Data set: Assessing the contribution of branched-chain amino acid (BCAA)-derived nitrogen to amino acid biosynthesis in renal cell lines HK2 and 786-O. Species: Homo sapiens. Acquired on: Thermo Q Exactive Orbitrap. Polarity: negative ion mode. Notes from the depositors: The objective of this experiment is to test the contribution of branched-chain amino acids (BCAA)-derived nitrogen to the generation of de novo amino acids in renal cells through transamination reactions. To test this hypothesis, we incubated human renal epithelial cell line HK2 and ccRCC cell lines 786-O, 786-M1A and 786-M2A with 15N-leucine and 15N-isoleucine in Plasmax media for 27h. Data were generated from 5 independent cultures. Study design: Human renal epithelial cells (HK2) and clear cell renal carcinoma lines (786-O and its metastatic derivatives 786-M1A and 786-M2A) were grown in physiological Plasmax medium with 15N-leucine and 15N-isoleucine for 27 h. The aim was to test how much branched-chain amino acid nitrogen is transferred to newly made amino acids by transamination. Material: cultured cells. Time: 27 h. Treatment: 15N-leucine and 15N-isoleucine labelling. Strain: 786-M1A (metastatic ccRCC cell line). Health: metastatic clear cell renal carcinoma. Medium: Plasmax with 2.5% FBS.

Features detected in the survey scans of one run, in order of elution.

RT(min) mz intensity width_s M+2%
17.44 400.786 2.1e5 13 -
17.44 257.922 1.7e5 14 -
17.44 294.850 1.2e5 15 -
17.44 166.935 9.5e4 14 -
17.47 228.957 7.0e5 20 -
17.47 303.908 7.0e5 11 -
17.47 417.855 6.1e5 16 -
17.47 188.930 6.0e5 22 -
17.47 264.907 5.3e5 5 -
17.47 683.438 4.0e5 9 -
17.47 122.962 3.1e5 16 -
17.47 400.902 2.9e5 10 -
17.47 142.982 2.4e5 23 -
17.47 180.926 2.4e5 20 -
17.47 340.908 1.4e5 14 -
17.47 629.782 1.3e5 14 -
17.47 323.882 1.1e5 11 -
17.49 696.776 8.7e5 10 -
17.49 101.989 8.2e5 29 -
17.49 489.852 7.9e5 14 -
17.49 164.977 6.6e5 22 -
17.49 434.842 6.3e5 21 -
17.49 719.261 6.1e5 10 -
17.49 556.804 5.5e5 13 -
17.49 230.946 5.2e5 16 -
17.49 408.882 4.9e5 14 -
17.49 715.752 3.9e5 9 -
17.49 293.919 3.9e5 15 -
17.49 454.351 3.8e5 9 -
17.49 228.946 3.7e5 15 -
17.49 522.862 3.6e5 15 -
17.49 473.859 3.6e5 4 -
17.49 508.848 3.3e5 15 -
17.49 363.886 2.6e5 9 -
17.49 79.865 1.1e5 9 -
17.51 666.279 9.4e5 10 -
17.51 397.859 9.3e5 16 -
17.51 344.876 9.0e5 18 -
17.51 84.990 8.7e5 25 -
17.51 686.275 5.8e5 11 -
17.51 633.292 5.7e5 9 -
17.51 383.888 4.2e5 11 -
17.51 739.256 4.1e5 7 -
17.51 124.971 3.8e5 24 -
17.51 580.311 3.7e5 10 -
17.51 355.901 3.4e5 11 -
17.51 732.091 3.1e5 5 -
17.51 480.851 3.0e5 15 -
17.51 323.904 2.9e5 11 -
17.51 128.980 2.8e5 9 -
17.51 83.726 2.4e5 14 -
17.51 637.291 1.3e5 7 -
17.51 115.001 9.1e4 15 -
17.53 613.297 9.4e5 10 -
17.53 150.962 8.3e5 23 -
17.53 450.841 7.5e5 13 -
17.53 707.767 7.5e5 10 -
17.53 643.795 7.4e5 9 -
17.53 295.404 7.0e5 13 -
17.53 431.867 6.9e5 6 -
17.53 388.886 6.2e5 7 -
17.53 138.019 6.0e5 50 -
17.53 99.006 5.8e5 18 -
17.53 674.796 5.8e5 9 -
17.53 187.955 4.9e5 14 -
17.53 574.818 4.6e5 9 -
17.53 588.833 4.3e5 11 -
17.53 183.983 3.9e5 11 -
17.53 381.879 3.7e5 13 -
17.53 503.823 3.6e5 11 -
17.53 165.973 3.4e5 8 -
17.53 244.962 3.4e5 7 -
17.53 370.871 3.3e5 14 -
17.53 100.219 2.9e5 11 -
17.53 180.960 2.9e5 14 -
17.53 134.973 2.6e5 7 -
17.53 354.924 2.3e5 11 -
17.53 311.929 1.3e5 10 -
17.53 420.863 1.3e5 18 -
17.53 205.965 1.2e5 18 -
17.55 568.831 9.6e5 13 -
17.55 162.966 8.9e5 20 -
17.55 162.954 8.8e5 12 -
17.55 621.813 8.1e5 10 -
17.55 334.879 7.7e5 16 -
17.55 334.916 7.0e5 15 -
17.55 82.974 5.4e5 14 -
17.55 294.920 5.3e5 15 -
17.55 359.891 4.2e5 9 -
17.55 663.804 3.5e5 4 -
17.55 495.839 3.4e5 7 -
17.55 576.800 3.1e5 12 -
17.55 124.983 2.7e5 10 -
17.55 286.890 2.4e5 14 -
17.55 325.903 1.2e5 9 -
17.55 91.996 9.4e4 22 -
17.57 726.746 9.7e5 8 -
17.57 250.939 9.2e5 22 -
17.57 186.971 7.5e5 20 -
17.57 162.980 5.6e5 19 -
17.57 314.918 5.2e5 19 -
17.57 555.824 5.2e5 14 -
17.57 376.868 4.5e5 13 -
17.57 462.867 4.3e5 14 -
17.57 651.780 3.4e5 6 -
17.57 266.928 3.3e5 20 -
17.57 399.883 3.2e5 11 -
17.57 290.932 1.5e5 10 -
17.57 184.992 1.2e5 23 -
17.57 147.962 1.1e5 14 -
17.57 258.908 9.8e4 8 -
17.59 662.773 6.7e5 9 -
17.59 102.990 6.4e5 28 -
17.59 609.789 6.3e5 8 -
17.59 621.283 5.2e5 6 -
17.59 746.742 5.0e5 6 -
17.59 100.981 4.1e5 14 -
17.59 162.982 3.7e5 19 -
17.59 228.916 3.7e5 20 -
17.59 142.995 3.2e5 8 -
17.59 403.876 2.0e5 11 -
17.59 246.897 1.2e5 16 -
17.61 640.777 9.7e5 9 -
17.61 84.009 6.8e5 153 -
17.61 465.833 6.1e5 9 -
17.61 356.374 5.1e5 10 -
17.61 228.965 4.8e5 10 -
17.61 253.926 3.2e5 16 -
17.61 418.857 2.7e5 13 -
17.61 227.947 2.6e5 14 -
17.61 188.965 2.0e5 15 -
17.61 140.981 1.5e5 11 -
17.61 85.986 1.2e5 19 -
17.61 122.981 1.2e5 18 -
17.61 262.915 1.0e5 18 -
17.63 606.788 9.1e5 10 -
17.63 575.787 6.3e5 10 -
17.63 701.747 6.2e5 6 -
17.63 681.751 5.8e5 8 -
17.63 648.764 5.3e5 5 -
17.63 595.783 4.4e5 5 -
17.63 689.737 4.1e5 7 -
17.63 138.998 3.3e5 9 -
17.63 228.894 3.1e5 20 -
17.63 342.882 2.9e5 12 -
17.63 484.829 2.3e5 10 -
17.65 409.356 7.5e5 9 -
17.65 272.900 6.7e5 16 -
17.65 376.370 5.2e5 9 -
17.65 636.755 4.7e5 6 -
17.65 583.773 4.5e5 6 -
17.65 584.805 3.7e5 8 -
17.65 405.847 3.7e5 8 -
17.65 709.735 3.6e5 5 -
17.65 712.750 2.7e5 9 -
17.65 364.361 2.5e5 8 -
17.65 656.752 2.4e5 7 -
17.65 271.937 2.0e5 19 -
17.65 576.818 1.5e5 8 -
17.65 122.953 1.2e5 30 -
17.68 293.898 8.5e5 17 -
17.68 302.890 7.3e5 12 -
17.68 469.823 6.6e5 9 -
17.68 670.758 5.6e5 10 -
17.68 684.735 5.2e5 10 -
17.68 326.908 5.2e5 13 -
17.68 378.864 4.8e5 12 -
17.68 417.343 4.1e5 6 -
17.68 477.810 3.9e5 8 -
17.68 646.742 3.4e5 10 -
17.68 498.844 3.3e5 5 -
17.68 742.721 3.2e5 7 -
17.68 478.840 2.6e5 9 -
17.68 399.862 2.4e5 13 -
17.68 697.724 2.4e5 9 -
17.68 180.970 1.9e5 24 -
17.68 306.921 1.1e5 13 -
17.70 359.869 7.1e5 14 -
17.70 622.761 6.2e5 9 -
17.70 312.894 5.6e5 14 -
17.70 187.934 4.8e5 16 -
17.70 202.939 4.4e5 19 -
17.70 391.842 4.2e5 10 -
17.70 166.954 4.0e5 9 -
17.70 392.880 3.8e5 14 -
17.70 161.957 3.5e5 17 -
17.70 253.905 3.4e5 13 -
17.70 450.816 3.2e5 10 -
17.70 494.815 2.4e5 10 -
17.70 600.778 2.3e5 9 -
17.70 199.170 2.3e5 5 -
17.70 481.807 2.2e5 9 -
17.70 299.881 2.1e5 14 -
17.70 384.356 1.8e5 5 -
17.70 201.945 1.8e5 16 -
17.70 425.329 1.5e5 8 -
17.72 388.851 7.4e5 13 -
17.72 371.846 7.0e5 10 -
17.72 594.745 6.3e5 10 -
17.72 638.734 3.8e5 9 -
